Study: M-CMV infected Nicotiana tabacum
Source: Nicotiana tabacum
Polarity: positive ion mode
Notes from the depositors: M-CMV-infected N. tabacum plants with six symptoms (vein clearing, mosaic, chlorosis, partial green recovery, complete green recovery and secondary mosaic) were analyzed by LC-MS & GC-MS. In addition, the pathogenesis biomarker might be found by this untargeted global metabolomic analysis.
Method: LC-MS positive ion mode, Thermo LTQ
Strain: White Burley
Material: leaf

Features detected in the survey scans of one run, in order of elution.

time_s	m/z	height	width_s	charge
225	365.3	2.2e4	2	-
225	360.2	2.0e4	2	-
225	442.2	1.6e4	2	-
225	545.6	1.3e4	2	-
225	544.5	1.3e4	2	-
225	762.9	1.1e4	2	-
225	447.4	9.8e3	5	1
225	517.2	9.6e3	3	-
225	535.7	8.8e3	2	-
225	411.4	1.3e4	2	-
226	401.4	1.4e4	2	-
226	838.6	4.8e4	2	-
226	285.3	3.3e4	2	-
226	861.5	3.2e4	3	1
226	271.3	2.5e4	7	-
226	270.2	2.5e4	2	-
226	286.3	2.2e4	6	-
226	821.4	1.9e4	3	-
226	176.1	1.7e4	8	-
226	415.3	1.2e4	2	-
226	275.2	1.1e4	4	-
226	247.2	1.1e4	3	-
226	242.2	1.1e4	4	-
226	439.4	9.6e3	2	-
226	477.3	9.3e3	4	-
227	105.9	3.1e4	58	-
227	116.0	2.4e4	61	-
227	90.1	1.9e4	74	-
227	85.0	1.9e4	72	-
227	861.6	1.7e4	5	-
227	146.1	1.3e4	18	-
227	294.2	1.0e4	4	-
227	384.3	8.8e3	5	-
227	492.4	2.6e4	2	-
227	493.5	1.8e4	3	1
227	241.2	1.6e4	3	-
227	823.5	1.2e4	4	-
228	451.3	2.7e4	2	1
228	362.3	1.2e4	2	-
228	264.2	9.1e3	5	-
229	225.1	3.4e4	3	-
229	578.9	1.1e4	1	-
229	315.4	1.1e4	4	-
229	855.4	1.2e4	3	-
229	774.6	2.0e4	2	1
230	299.0	4.7e4	2	-
230	172.1	4.3e4	2	-
230	168.1	3.3e4	25	-
230	300.0	2.1e4	2	-
230	414.5	2.0e4	2	-
230	283.3	1.6e4	3	-
230	534.3	1.6e4	3	1
230	107.0	1.5e4	14	-
230	926.2	1.4e4	2	1
230	856.4	1.4e4	3	1
230	298.2	1.3e4	4	-
230	423.3	1.0e4	3	-
230	313.1	1.6e4	2	-
231	251.2	1.7e4	3	-
231	378.2	3.3e4	2	1
231	258.1	2.2e4	3	-
231	345.3	1.2e4	2	-
231	463.1	1.1e4	3	-
232	361.3	2.6e4	2	-
232	377.2	2.5e4	2	-
232	259.2	2.3e4	2	-
232	376.4	2.1e4	3	-
232	360.3	2.1e4	2	-
232	383.4	1.7e4	2	-
232	382.4	1.2e4	2	-
232	318.3	1.0e4	8	-
232	359.4	9.7e3	3	-
232	538.4	9.1e3	2	-
232	539.5	9.0e3	4	-
232	240.3	1.7e4	3	-
232	260.2	1.0e4	2	-
232	389.4	3.0e4	2	-
232	390.4	1.8e4	3	-
232	335.2	1.5e4	2	-
232	393.3	1.5e4	2	-
233	445.5	3.4e4	1	1
233	388.1	1.6e4	3	-
233	295.3	1.6e4	3	-
233	398.3	1.1e4	5	-
233	843.5	2.1e4	2	1
233	397.4	1.6e4	2	-
233	837.3	1.2e4	3	-
234	100.0	1.0e4	18	-
234	336.3	8.9e3	3	-
234	473.4	3.1e4	3	-
234	474.2	2.6e4	3	1
235	479.4	5.0e4	2	1
235	395.4	4.7e4	2	1
235	476.4	4.3e4	2	-
235	373.1	4.0e4	2	1
235	473.9	2.8e4	2	-
235	478.4	1.8e4	3	-
235	103.1	1.4e4	60	-
235	372.5	1.2e4	3	-
235	756.6	1.1e4	5	1
